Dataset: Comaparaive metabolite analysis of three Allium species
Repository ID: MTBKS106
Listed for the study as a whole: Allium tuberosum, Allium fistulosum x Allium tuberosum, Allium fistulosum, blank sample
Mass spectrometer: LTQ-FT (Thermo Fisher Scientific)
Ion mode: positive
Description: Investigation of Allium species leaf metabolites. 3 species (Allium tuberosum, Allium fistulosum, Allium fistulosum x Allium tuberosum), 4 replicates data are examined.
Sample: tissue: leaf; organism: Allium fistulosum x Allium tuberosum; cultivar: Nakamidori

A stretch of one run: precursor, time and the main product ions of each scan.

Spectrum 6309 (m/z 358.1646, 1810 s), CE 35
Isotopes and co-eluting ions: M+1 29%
191.1077	100

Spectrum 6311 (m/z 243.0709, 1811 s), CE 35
225.2406	100
202.0095	35
197.0860	12
199.0533	12
189.7992	11
221.8862	11
230.8432	9
169.0143	8
227.1065	7
205.7979	6
165.1907	6
157.1455	6
224.2152	5
211.1310	5
187.0036	5
137.1499	5
209.0790	4
153.0255	4
207.0923	3
154.9692	3
104.9690	3
161.0143	3

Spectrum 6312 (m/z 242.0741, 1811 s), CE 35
224.0379	100
200.9922	98
204.0499	77
214.0480	46
221.2156	41
206.0800	30
157.1803	20
129.0678	18
171.1972	17
169.1316	16
209.2346	15
221.8633	14
198.0767	13
154.0062	8
149.1080	8
165.9778	6
91.0215	5
130.1370	5
178.0590	5

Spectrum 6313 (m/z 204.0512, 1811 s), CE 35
176.0639	100
177.0463	85
189.1396	44
167.9004	39
166.1536	39
166.9596	19
161.0547	18
140.1239	14
162.0105	13
157.9861	13
152.0885	12
180.9067	11
107.0094	9
137.9666	8
174.2169	7
188.0463	7
127.9121	6
170.0914	6
192.0368	6
125.0434	5
146.0871	4
148.1317	4

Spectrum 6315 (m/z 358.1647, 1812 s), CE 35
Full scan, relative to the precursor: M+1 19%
191.0901	100

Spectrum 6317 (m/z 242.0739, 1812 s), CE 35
224.1393	100
201.0353	43
205.9972	31
214.0277	30
166.1238	17
210.1495	16
196.1058	16
223.0819	15
169.1511	14
180.2250	13
135.1380	13
204.1184	12
197.0156	12
235.0611	11
88.0009	11
170.0630	9
182.0925	9
129.0285	9
142.9003	8
116.0231	7
122.9704	7
213.2218	6

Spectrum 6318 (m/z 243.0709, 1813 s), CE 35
225.1234	100
235.0650	9
201.9398	9
200.9462	8
224.2367	8
199.2247	6
207.2661	5
173.2086	5
197.2063	4
211.1608	4
171.0793	3
206.0602	3
187.2002	3
183.1274	3
204.8323	2
221.1101	2
88.1153	2
226.2290	2
219.8626	2

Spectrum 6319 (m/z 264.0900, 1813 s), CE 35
249.0178	100
217.9491	7
235.8727	5
251.1066	3
246.1613	2
259.9047	2

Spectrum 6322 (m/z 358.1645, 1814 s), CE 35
191.0821	100
177.0507	2

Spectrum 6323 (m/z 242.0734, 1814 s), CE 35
201.0508	100
214.0815	52
205.9774	37
198.2355	25
168.0309	23
184.9229	21
210.1784	20
171.9699	18
187.1443	18
158.1857	13
223.2590	12
102.1406	11
186.0535	10
184.0673	9
176.0108	8
125.0312	8
135.0895	8
196.0389	8
166.8862	7
126.8410	6
73.9888	6
208.2322	6

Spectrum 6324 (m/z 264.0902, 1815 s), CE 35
249.0039	100
217.9903	12
222.9640	8
246.1603	8
235.9067	5
247.0668	3
180.9982	2

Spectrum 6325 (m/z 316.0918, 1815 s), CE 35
298.1763	100
274.8933	80
288.1404	72
297.1813	60
273.0086	55
270.2160	29
279.1560	23
271.7985	22
307.2161	21
261.0302	21
173.1460	17
299.3270	17
255.2616	16
283.3245	15
257.0302	14
301.3284	11
229.8637	9
231.0489	9
224.1233	9
277.7143	8
256.0141	8
248.2439	8

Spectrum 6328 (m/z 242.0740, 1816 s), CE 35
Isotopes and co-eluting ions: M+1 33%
200.9899	100
224.1654	99
203.8394	40
232.7727	30
196.0715	29
184.1294	25
144.1303	22
225.1334	19
200.2309	18
233.7845	16
153.0616	14
102.0636	13
86.1204	12
142.0582	10
123.0869	8
214.1848	8
158.1523	7
161.1040	7
168.0290	7
177.9727	7
146.9503	6
181.0528	5

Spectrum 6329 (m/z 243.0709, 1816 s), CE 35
225.1988	100
235.2133	7
201.8273	6
233.7504	5
207.1547	3
196.9963	3
198.9415	3

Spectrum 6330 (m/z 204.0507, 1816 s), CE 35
176.0865	100
177.0450	83
189.0370	37
160.1244	29
197.9145	28
191.9565	24
140.0569	20
186.0329	17
194.9902	17
118.9678	14
167.0712	14
168.0988	12
110.9748	12
194.0461	10
197.0927	8
98.1162	7
163.9493	7
173.9227	6
152.0222	6
151.1485	5
183.0554	4
144.1742	3

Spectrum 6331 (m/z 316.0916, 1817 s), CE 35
298.2625	100
288.1382	63
270.1337	60
297.2372	55
292.9147	54
275.0693	53
307.2554	38
235.2349	38
261.0603	33
280.2921	31
260.2194	28
284.2854	28
273.1848	27
307.9697	24
242.0735	19
303.0669	19
282.9218	19
240.2573	19
132.0636	19
256.1479	18
295.0156	16
228.1976	15

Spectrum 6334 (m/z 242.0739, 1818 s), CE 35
200.8762	100
205.9770	77
224.2413	56
204.0676	54
221.0698	46
227.2090	23
184.1043	21
196.2078	19
145.9809	17
199.8542	17
167.1916	13
94.9154	13
149.0292	13
135.1026	12
198.0745	10
83.0855	10
115.0905	9
114.0126	9
198.9804	9
168.1072	8
166.0354	8
158.1190	7

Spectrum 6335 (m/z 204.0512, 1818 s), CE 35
175.9565	100
176.9917	56
166.0146	28
194.1688	16
160.1071	16
177.8744	13
191.8953	11
169.0792	11
161.9415	10
180.0128	10
199.2226	8
167.2141	8
162.9372	8
179.2313	7
138.0907	6
174.0086	6
139.8609	4
132.0316	4
130.1476	4
187.8148	4
145.0661	3
153.9092	3

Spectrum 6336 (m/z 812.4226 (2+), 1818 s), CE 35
737.6050	100
736.8954	61
681.1061	45
789.0079	35
680.3746	34
723.2307	19
1166.5522	18
794.2073	12
802.7007	12
667.0594	12
1165.5554	12
666.2892	9
1164.6917	9
1223.6272	8
1067.5372	6
1066.4883	6
728.5934	6
738.5115	6
1167.5762	4
682.0676	4
1222.6318	4
724.1133	4

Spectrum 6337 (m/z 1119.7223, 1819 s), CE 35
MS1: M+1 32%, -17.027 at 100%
988.0300	100
1072.1133	76
1087.0887	75
685.5613	69
681.8497	50
801.7770	30
412.3827	29
533.4988	26
964.3522	18
583.4816	15
1101.7192	15
1041.6791	15
1075.2649	8

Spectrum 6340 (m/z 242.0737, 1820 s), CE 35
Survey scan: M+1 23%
224.2199	100
201.1532	73
221.2170	62
218.8317	33
225.1009	29
197.8520	28
214.1755	21
203.9481	20
211.9738	18
233.7434	18
206.1281	17
235.1360	16
171.1966	15
188.0708	14
136.0639	13
176.1780	12
182.9287	12
169.8844	11
202.0335	11
156.0314	10
144.1146	10
232.7312	9

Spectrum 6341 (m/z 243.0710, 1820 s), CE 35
225.1123	100
169.0606	2

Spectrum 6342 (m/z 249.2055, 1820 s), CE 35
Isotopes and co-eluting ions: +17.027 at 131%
173.1130	100
205.0134	94
115.0438	42
221.0707	33
207.9374	27
232.9940	25
206.1064	19
222.1744	14
174.9554	14
203.0566	13
231.1072	11
223.0531	11
207.1763	9
238.0317	6
227.0671	6
100.9412	5
217.0970	4
224.0869	4
234.0079	3
219.8815	3
196.1747	3
195.0876	2

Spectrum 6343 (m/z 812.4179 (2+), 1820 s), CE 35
737.1526	100
681.0544	48
737.9868	36
789.0320	29
680.2333	19
1166.5332	13
723.6855	12
794.1343	10
667.0085	9
1165.5356	9
802.7125	8
728.6622	6
1223.5659	6
1066.5671	6
666.2390	5
1067.5139	5
1167.5438	5
1222.6136	4
1164.4688	4
722.9999	4
795.0866	3
995.6296	3

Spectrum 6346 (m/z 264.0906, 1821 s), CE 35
249.0423	100
217.9971	15
223.0837	11
246.1562	10
235.7644	6
119.0208	4
255.1218	4
259.9390	3
247.1212	3
251.0913	2
237.0218	2
208.0267	2

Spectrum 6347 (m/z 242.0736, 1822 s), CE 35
224.1079	100
201.0440	90
204.0010	52
214.2103	40
200.1142	40
198.1450	37
157.1481	34
126.0607	31
206.0674	26
186.1329	24
170.0754	21
169.2067	20
214.9391	16
149.1444	12
182.9778	12
170.9658	11
193.2421	11
102.0080	10
205.1126	10
228.7379	9
224.9654	8
226.9709	7

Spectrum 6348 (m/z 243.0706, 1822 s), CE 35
225.0629	100
157.1933	2

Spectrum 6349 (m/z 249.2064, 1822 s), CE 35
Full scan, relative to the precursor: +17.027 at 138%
205.1520	100
173.0566	41
221.0569	32
206.1013	24
208.0376	20
233.0460	18
223.0830	14
115.0465	13
203.1494	11
234.1640	10
222.0215	10
231.1449	10
240.1887	9
117.1116	9
241.0650	9
239.2294	7
207.2211	5
247.0676	3
175.0055	3
193.0944	3
224.0405	3
218.1058	3

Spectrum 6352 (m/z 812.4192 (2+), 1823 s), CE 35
737.1695	100
680.8614	29
738.0211	28
789.0482	22
680.2434	18
681.4816	12
723.5536	12
794.1664	11
1166.5940	11
667.0520	11
1165.5801	10
802.6630	9
1223.5656	6
1067.4888	5
666.1610	5
1066.5386	5
1164.5649	4
729.0230	4
1167.6152	4
1222.5906	3
722.7648	3
728.2589	3

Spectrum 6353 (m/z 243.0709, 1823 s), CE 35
225.1132	100

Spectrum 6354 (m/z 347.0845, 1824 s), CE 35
328.2445	100
310.3400	43
301.1572	25
329.1813	22
217.0382	15
332.1852	9
288.2549	7
283.1336	6
227.1885	6
311.2184	6
319.1934	5
252.9781	5
281.2688	4
321.9908	4
331.0531	4
306.0171	4
324.2203	4
247.0643	4
338.3438	3
270.0282	3
307.0102	3
261.2274	3

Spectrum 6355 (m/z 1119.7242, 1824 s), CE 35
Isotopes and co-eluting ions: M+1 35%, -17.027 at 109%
1068.1719	100
1086.8427	54
1003.6860	48
985.3939	25
1030.0243	16
909.4547	15
486.5526	13
1092.7959	10
746.2853	10
840.5063	9
882.4521	9
1039.9310	8
820.5703	6
1005.1818	5

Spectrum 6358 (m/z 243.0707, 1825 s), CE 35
225.1084	100

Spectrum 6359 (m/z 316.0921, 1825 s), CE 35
288.1622	100
260.9283	94
297.7264	87
275.1009	62
308.2803	62
269.8980	43
273.2218	42
278.8720	36
233.2589	24
214.1206	19
271.2200	19
216.2085	18
292.8878	17
300.1530	16
134.0960	15
263.2859	14
164.8521	13
284.1329	12
177.0377	12
252.1698	12
272.0328	12
291.7906	12

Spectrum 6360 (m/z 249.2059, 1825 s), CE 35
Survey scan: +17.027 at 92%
173.1844	100
205.0246	93
115.0898	45
208.0283	44
220.9190	42
174.9682	27
231.1315	19
207.1778	17
222.9966	17
221.8154	16
203.1189	16
206.1573	15
233.0197	14
117.1251	7
233.9969	7
219.9459	5
231.9102	5
160.9491	4
217.0098	4
218.8030	4
136.1276	3
169.2125	3

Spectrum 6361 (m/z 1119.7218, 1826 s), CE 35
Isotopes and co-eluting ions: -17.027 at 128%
824.5184	100
1102.4607	26
1101.7183	26
788.0671	24
1073.4316	23
1099.2437	20
794.3317	16
952.4041	14
914.3915	10

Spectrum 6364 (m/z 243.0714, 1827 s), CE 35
225.0766	100

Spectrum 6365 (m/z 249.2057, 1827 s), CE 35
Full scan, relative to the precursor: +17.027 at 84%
173.0939	100
114.9573	44
205.0450	33
208.0985	22
220.9601	17
116.9526	13
206.0913	10
230.9535	10
233.1763	9
100.9409	9
175.1284	8
240.0940	7
86.0784	7
217.1470	6
222.9632	6
190.9670	6
219.9409	5
221.9394	5
193.0393	4
238.9974	4
159.0611	3
223.9945	2

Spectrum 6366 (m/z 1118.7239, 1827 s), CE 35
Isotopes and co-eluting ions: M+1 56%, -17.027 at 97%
1050.0071	100
1062.3497	44
1094.9106	36
1071.3029	33
675.9141	32
1089.7346	26
704.3221	26
1054.0199	26
604.3120	22
734.1747	15
795.2567	12
740.9667	6

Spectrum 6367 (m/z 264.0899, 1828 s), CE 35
248.9716	100
218.0046	9
235.9438	5
222.8875	4
246.2658	4
251.1230	3
259.9152	2

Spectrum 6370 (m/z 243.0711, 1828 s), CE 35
225.1228	100

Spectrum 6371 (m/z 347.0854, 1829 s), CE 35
328.2267	100
310.3011	30
329.2661	15
227.0586	13
305.1876	10
217.0770	9
283.0385	8
331.0603	7
305.9704	7
319.0935	6
301.0016	6
291.0168	5
324.7285	5
322.0390	5
259.1395	4
330.4077	4
326.7940	4
130.1473	3
225.2145	3
326.1088	3
311.3776	3
313.9507	3

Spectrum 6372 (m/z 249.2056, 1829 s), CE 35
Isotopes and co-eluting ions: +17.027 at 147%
173.1083	100
205.0692	63
208.0010	25
115.1330	21
206.1270	21
233.0494	19
220.9370	17
231.0746	16
175.0490	13
100.9756	11
223.0194	11
203.1943	8
117.1205	6
193.2057	6
206.8767	5
242.0197	5
222.0000	4
191.1790	4
241.0384	4
234.9541	3
234.0711	3
237.1086	3

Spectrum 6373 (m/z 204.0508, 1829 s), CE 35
176.0984	100
177.0940	94
185.0853	41
192.0831	34
166.0985	34
182.9446	30
168.9881	27
181.1193	26
168.0780	22
140.1129	21
195.1857	20
162.0856	19
167.0956	17
173.8078	15
159.9717	13
160.8858	12
183.7862	10
186.0617	10
187.1519	9
195.7869	8
179.0770	8
67.0654	5

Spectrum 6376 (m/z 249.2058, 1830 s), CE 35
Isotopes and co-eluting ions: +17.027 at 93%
205.0044	100
172.9935	36
220.9751	34
208.0310	25
233.1768	24
206.1358	19
223.1438	15
114.9863	12
222.1631	10
231.0746	8
203.1954	7
217.1195	7
193.1195	7
235.0740	6
234.0378	4
220.1398	4
206.9934	4
224.0963	4
175.1315	4
238.9642	3
160.9237	3
195.1277	3

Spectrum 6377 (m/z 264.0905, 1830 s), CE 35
248.9469	100
217.8750	4
235.8083	4
249.9149	3
260.0599	2
250.9641	2
236.8900	2

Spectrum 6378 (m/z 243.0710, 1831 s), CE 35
225.0975	100
169.0287	2

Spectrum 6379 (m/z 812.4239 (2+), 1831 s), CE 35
737.5019	100
681.1197	34
680.3392	27
736.6942	24
788.9979	18
1166.5782	14
1165.5413	12
723.3438	10
802.6965	9
666.8386	9
794.1403	8
738.4708	8
1164.6570	6
1223.6096	5
1222.6541	5
1066.5431	5
1067.6072	5
728.5443	4
795.1599	4
1167.5916	3
995.5903	3
722.6147	3

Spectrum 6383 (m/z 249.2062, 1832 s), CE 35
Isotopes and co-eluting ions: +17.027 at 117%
205.0942	100
173.1166	71
207.9383	42
115.1015	29
220.9151	26
233.0743	22
223.0423	19
221.8792	16
117.0618	16
241.2231	15
206.1799	13
193.0674	11
231.0046	10
175.1983	9
239.0295	9
202.9376	9
217.2012	8
234.1381	7
219.9276	5
224.0236	4
213.0489	4
240.2439	4

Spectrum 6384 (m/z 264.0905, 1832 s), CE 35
249.1108	100
217.9967	9
246.2573	5
251.1833	4
235.9726	4
222.9828	4
259.9072	3

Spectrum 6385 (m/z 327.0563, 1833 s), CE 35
236.8643	100
162.9707	94
281.0567	27
147.0616	22
179.0215	16
250.9256	15
236.0610	15
284.1167	15
309.1691	13
270.2073	12
269.0901	9
283.0327	8
194.8115	5
308.3423	5
121.0192	5
233.1360	5
311.0661	5
105.0480	4
286.0540	4
113.1530	3
107.0728	3
153.0743	3

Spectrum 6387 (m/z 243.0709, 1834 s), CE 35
225.1143	100

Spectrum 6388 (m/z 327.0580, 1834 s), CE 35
236.9311	100
162.9880	95
147.1386	21
179.0703	17
236.2055	16
309.1441	8
250.9808	8
284.0209	6
281.0701	6
105.0923	6
121.0555	5
270.2051	4
194.8165	3
286.0404	3
113.1066	3
175.0186	3
153.0455	2
283.1060	2
145.0987	2
269.0370	2

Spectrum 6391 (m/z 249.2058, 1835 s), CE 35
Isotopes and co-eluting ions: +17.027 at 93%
173.0148	100
205.0009	68
208.1066	32
115.0543	23
221.0096	19
232.9885	12
231.0956	11
203.0482	10
117.1517	10
206.1013	9
223.0531	8
175.1122	6
207.2496	5
224.2166	5
133.0099	4
217.0786	4
221.8460	3
239.0482	3
193.0085	3
247.2849	3
225.9787	3
234.8915	2

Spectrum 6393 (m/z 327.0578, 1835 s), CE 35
162.9655	100
236.9887	84
280.9595	26
147.0813	22
309.2232	18
284.1334	16
270.1610	16
251.0103	15
179.0717	13
120.9548	6
104.9756	6
311.0376	6
269.1963	5
174.9641	5
283.0860	4
153.0030	4
298.7310	4
233.1847	3
107.0951	3
306.1982	3
285.1987	3
195.0531	3

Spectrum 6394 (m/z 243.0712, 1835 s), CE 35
225.1273	100
169.0983	2

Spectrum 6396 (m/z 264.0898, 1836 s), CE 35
249.0302	100
218.0387	10
223.0197	10
246.2460	10
235.9269	6
247.0825	4
250.2002	4
255.0525	3
259.8577	3
189.8812	3
180.1551	2
245.1655	2
250.9780	2

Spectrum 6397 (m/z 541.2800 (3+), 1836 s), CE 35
736.3510	100
736.9810	57
491.3846	19
509.7115	12
525.7828	8
497.7468	4
679.8049	4
582.6791	3
680.4330	3
626.3329	3
482.0629	3

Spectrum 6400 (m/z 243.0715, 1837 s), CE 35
225.0665	100

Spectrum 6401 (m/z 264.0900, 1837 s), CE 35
249.0008	100
223.1013	11
218.0416	11
246.1788	8
235.8425	4
243.0235	4
255.0733	3
247.0650	3
251.1257	3
207.9501	2
119.0849	2
180.1654	2

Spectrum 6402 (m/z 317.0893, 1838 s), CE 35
299.1466	100
271.2446	75
298.0912	53
287.2479	38
307.8601	28
273.0489	27
296.1363	19
275.2185	19
281.0568	14
260.8943	14
276.1109	13
277.0972	12
274.1719	11
302.8603	11
193.1830	10
207.0880	10
272.0787	10
256.9705	10
177.1540	9
242.0119	9
251.7542	9
290.2526	9

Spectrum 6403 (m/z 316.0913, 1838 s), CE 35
288.0965	100
261.0851	93
298.1376	79
274.9053	64
270.8155	62
269.8868	50
299.9465	48
272.9454	39
278.8181	27
279.8658	22
297.0368	21
208.9124	20
302.8424	19
271.9512	17
274.1082	15
249.9615	15
258.1933	12
247.0284	12
198.9746	11
185.1637	10
207.9686	10
249.1959	10

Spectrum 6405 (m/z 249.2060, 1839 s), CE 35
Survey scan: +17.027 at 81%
173.0287	100
205.1030	36
208.1176	15
222.9190	11
220.9734	11
116.9577	11
230.9797	10
101.1405	10
175.1960	9
206.0665	8
232.9704	6
226.0573	6
193.0670	4
233.9916	4
203.0380	3
176.8889	3
133.0327	2
224.1354	2
241.8836	2
